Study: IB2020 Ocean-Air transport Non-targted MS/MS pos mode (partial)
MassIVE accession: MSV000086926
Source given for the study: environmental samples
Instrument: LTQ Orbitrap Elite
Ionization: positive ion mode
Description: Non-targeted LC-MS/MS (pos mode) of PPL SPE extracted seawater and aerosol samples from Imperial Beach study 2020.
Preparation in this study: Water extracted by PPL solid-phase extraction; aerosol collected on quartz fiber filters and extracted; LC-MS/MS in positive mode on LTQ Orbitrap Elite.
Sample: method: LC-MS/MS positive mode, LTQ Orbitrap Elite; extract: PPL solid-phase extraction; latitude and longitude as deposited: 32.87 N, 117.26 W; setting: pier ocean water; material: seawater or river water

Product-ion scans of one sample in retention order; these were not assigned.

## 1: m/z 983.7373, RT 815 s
85.9838=9
159.8010=9
181.9046=9
219.8330=10
219.8522=9
269.1020=9
340.7916=10
390.8072=9
417.6992=10
540.8182=9
635.0103=9
786.4870=12
970.7588=15
983.7325=999

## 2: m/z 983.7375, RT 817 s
56.0149=9
61.0637=9
72.9081=9
83.0455=10
110.0413=8
136.8311=10
145.9244=10
192.8416=10
320.9636=10
336.1081=13
377.2289=9
568.0184=9
659.3867=9
983.7328=999

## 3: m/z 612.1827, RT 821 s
91.0568=409
167.0548=298
239.0943=558
240.0948=175
241.0911=247
285.0084=194
299.0608=387
300.0613=187
301.0582=319
355.0687=600
356.0694=400
357.0667=999
375.0771=202
420.9915=174

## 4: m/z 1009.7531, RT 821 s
56.0253=8
116.1460=8
123.1668=8
150.9667=8
178.9270=8
203.1265=8
227.8396=10
328.1795=8
329.2149=8
358.1633=8
532.3090=8
940.7064=9
982.3944=9
1009.7471=999

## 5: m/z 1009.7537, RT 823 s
76.0404=9
110.8911=8
130.9206=8
140.1707=8
147.0372=9
172.0940=9
308.0568=9
313.0840=9
324.3546=8
387.6611=8
430.7906=8
857.3380=9
981.2371=9
1009.7479=999

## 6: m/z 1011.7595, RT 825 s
57.9433=21
61.9756=20
62.9714=27
101.8581=22
253.9288=22
305.2349=22
353.4389=24
456.7172=22
469.4886=26
653.0760=22
790.1820=23
802.5971=22
875.6589=21
1011.7535=999

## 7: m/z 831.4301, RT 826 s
270.9846=206
273.1788=95
288.9965=23
307.7196=17
321.1784=114
329.0262=113
354.1488=16
501.2801=16
555.2181=999
556.2165=28
579.3487=17
603.2183=644
604.2112=28
831.4247=851

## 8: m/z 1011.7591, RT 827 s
127.8976=35
150.1642=51
159.1457=36
254.1244=35
324.2993=33
374.2037=34
383.1664=39
459.2898=39
597.9421=36
601.5362=35
816.4761=37
897.5786=34
944.8638=43
1011.7576=999

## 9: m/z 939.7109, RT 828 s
70.9865=11
87.8722=12
232.2282=12
270.8730=13
345.6691=14
359.0421=12
613.4572=12
632.4763=13
673.8468=15
739.5117=21
760.5404=21
776.5699=13
804.7466=13
939.7059=999

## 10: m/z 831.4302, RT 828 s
185.0264=20
230.9926=20
270.9847=201
273.1801=88
285.2427=24
288.9941=30
321.1779=97
329.0265=133
330.9575=30
453.2772=28
555.2179=999
556.2214=42
603.2175=651
831.4236=810

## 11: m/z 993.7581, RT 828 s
155.0875=15
159.8813=15
177.9644=21
253.0818=14
697.7654=17
839.5422=14
942.0963=16
993.7540=999

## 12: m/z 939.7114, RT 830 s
129.9077=7
152.8250=8
155.1823=7
221.8841=7
290.0692=7
348.1665=7
377.1038=11
422.4411=7
425.1321=8
498.8315=7
906.5169=8
939.7068=999

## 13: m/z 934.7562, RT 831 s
227.1996=111
241.2151=26
283.2619=999
309.2774=843

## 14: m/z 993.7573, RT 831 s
134.8848=8
247.8104=9
261.0841=8
347.9508=9
450.1231=8
597.0801=9
612.0538=9
618.0283=9
731.2697=9
784.3232=9
819.9860=9
953.6327=8
981.8727=10
993.7531=999

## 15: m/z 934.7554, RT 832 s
227.1998=116
241.2153=29
283.2620=999
309.2775=866

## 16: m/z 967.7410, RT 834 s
54.9647=10
57.9653=12
108.1259=11
182.8382=12
291.2334=12
292.0217=11
309.7871=13
403.8925=12
525.1797=14
855.2750=13
879.0998=12
967.7357=999

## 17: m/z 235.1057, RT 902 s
111.0530=156
151.0384=483
161.0957=22
175.0748=30
175.1109=32
179.0700=18
179.1055=69
189.1267=31
193.0852=19
193.1216=23
207.1006=22
217.0836=32
217.1209=50
235.1049=999
